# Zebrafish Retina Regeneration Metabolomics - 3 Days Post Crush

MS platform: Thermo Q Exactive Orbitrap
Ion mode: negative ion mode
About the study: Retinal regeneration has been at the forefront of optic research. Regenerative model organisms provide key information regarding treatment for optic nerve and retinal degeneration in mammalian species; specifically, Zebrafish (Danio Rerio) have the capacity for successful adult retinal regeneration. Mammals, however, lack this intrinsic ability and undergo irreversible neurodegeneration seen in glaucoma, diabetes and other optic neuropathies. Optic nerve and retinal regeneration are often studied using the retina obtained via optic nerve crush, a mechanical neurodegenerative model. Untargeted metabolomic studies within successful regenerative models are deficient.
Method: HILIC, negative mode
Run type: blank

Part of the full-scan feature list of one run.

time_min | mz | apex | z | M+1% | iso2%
1.37 | 141.030 | 3.5e4 | - | - | -
1.37 | 158.955 | 3.3e4 | - | - | -
1.39 | 158.944 | 1.3e5 | - | - | -
1.39 | 161.943 | 6.8e4 | - | - | -
1.39 | 116.941 | 5.9e4 | - | - | -
1.39 | 174.954 | 5.8e4 | - | - | -
1.39 | 161.893 | 5.5e4 | - | - | -
1.39 | 218.895 | 4.1e4 | - | - | -
1.39 | 135.018 | 4.1e4 | - | - | -
1.39 | 116.936 | 3.6e4 | - | - | -
1.39 | 221.182 | 3.1e4 | - | - | -
1.39 | 131.956 | 3.0e4 | - | - | -
1.41 | 90.009 | 3.7e4 | - | - | -
1.42 | 293.892 | 4.2e4 | - | - | -
1.42 | 215.093 | 3.7e4 | - | - | -
1.42 | 134.897 | 3.6e4 | - | - | -
1.42 | 353.217 | 3.3e4 | - | - | -
1.42 | 217.035 | 3.1e4 | - | - | -
1.44 | 120.056 | 4.7e4 | - | - | -
1.44 | 215.877 | 4.2e4 | - | - | -
1.44 | 234.843 | 4.1e4 | - | - | -
1.44 | 251.149 | 4.0e4 | - | - | -
1.44 | 186.158 | 3.8e4 | - | - | -
1.44 | 105.045 | 3.8e4 | - | - | -
1.44 | 289.897 | 3.5e4 | - | - | -
1.44 | 116.025 | 3.0e4 | - | - | -
1.46 | 247.171 | 3.8e4 | - | - | -
1.46 | 229.021 | 3.1e4 | - | - | -
1.48 | 206.155 | 3.5e4 | - | - | -
1.49 | 164.839 | 5.9e4 | - | - | -
1.49 | 395.276 | 5.8e4 | - | - | -
1.49 | 116.934 | 5.2e4 | - | - | -
1.49 | 374.896 | 4.9e4 | - | - | -
1.49 | 117.003 | 4.0e4 | - | - | -
1.49 | 80.011 | 3.8e4 | - | - | -
1.49 | 87.019 | 3.3e4 | - | - | -
1.49 | 496.974 | 3.2e4 | - | - | -
1.51 | 168.999 | 1.2e5 | - | - | -
1.51 | 204.976 | 4.5e4 | - | - | -
1.51 | 176.127 | 3.3e4 | - | - | -
1.53 | 183.102 | 5.6e4 | - | - | -
1.53 | 226.109 | 4.1e4 | - | - | -
1.53 | 148.095 | 3.6e4 | - | - | -
1.53 | 141.055 | 3.2e4 | - | - | -
1.53 | 136.040 | 3.1e4 | - | - | -
1.55 | 257.820 | 3.4e4 | - | - | -
1.55 | 139.998 | 3.1e4 | - | - | -
1.56 | 163.949 | 5.4e4 | - | - | -
1.56 | 312.900 | 4.6e4 | - | - | -
1.56 | 301.073 | 3.8e4 | - | - | -
1.56 | 330.167 | 3.4e4 | - | - | -
1.56 | 88.003 | 3.2e4 | - | - | -
1.56 | 185.932 | 3.1e4 | - | - | -
1.56 | 179.071 | 2.9e4 | - | - | -
1.56 | 177.884 | 2.8e4 | - | - | -
1.58 | 125.024 | 3.7e4 | - | - | -
1.58 | 220.147 | 3.4e4 | - | - | -
1.60 | 166.993 | 3.6e4 | - | - | -
1.60 | 146.053 | 3.4e4 | - | - | -
1.60 | 221.182 | 3.0e4 | - | - | -
1.65 | 166.014 | 8.8e4 | - | - | -
1.65 | 154.998 | 4.1e4 | - | - | -
1.65 | 163.040 | 3.3e4 | - | - | -
1.65 | 87.019 | 3.0e4 | - | - | -
1.67 | 90.009 | 3.2e4 | - | - | -
1.69 | 351.135 | 5.1e4 | - | - | -
1.70 | 393.279 | 1.5e5 | - | - | -
1.70 | 393.102 | 4.2e4 | - | - | -
1.70 | 174.954 | 4.1e4 | - | - | -
1.70 | 289.898 | 3.8e4 | - | - | -
1.70 | 163.911 | 3.4e4 | - | - | -
1.70 | 255.823 | 3.1e4 | - | - | -
1.70 | 153.030 | 2.7e4 | - | - | -
1.72 | 330.157 | 8.4e4 | - | - | -
1.72 | 158.946 | 6.1e4 | - | - | -
1.72 | 350.851 | 3.2e4 | - | - | -
1.74 | 143.964 | 3.6e4 | - | - | -
1.74 | 215.981 | 2.6e4 | - | - | -
1.76 | 139.998 | 4.2e4 | - | - | -
1.76 | 238.836 | 3.3e4 | - | - | -
1.76 | 170.082 | 3.2e4 | - | - | -
1.76 | 101.923 | 3.0e4 | - | - | -
1.76 | 185.932 | 2.9e4 | - | - | -
1.77 | 203.905 | 4.0e4 | - | - | -
1.77 | 191.007 | 3.9e4 | - | - | -
1.77 | 130.095 | 3.6e4 | - | - | -
1.77 | 145.076 | 3.3e4 | - | - | -
1.77 | 129.030 | 3.0e4 | - | - | -
1.77 | 367.892 | 2.9e4 | - | - | -
1.79 | 174.040 | 3.9e4 | - | - | -
1.79 | 184.937 | 3.8e4 | - | - | -
1.79 | 172.939 | 3.7e4 | - | - | -
1.79 | 154.998 | 3.6e4 | - | - | -
1.81 | 97.971 | 4.9e4 | - | - | -
1.81 | 80.011 | 4.5e4 | - | - | -
1.83 | 172.106 | 4.8e4 | - | - | -
1.83 | 207.946 | 4.0e4 | - | - | -
1.83 | 183.992 | 3.8e4 | - | - | -
1.83 | 187.884 | 3.8e4 | - | - | -
1.84 | 141.030 | 3.9e4 | - | - | -
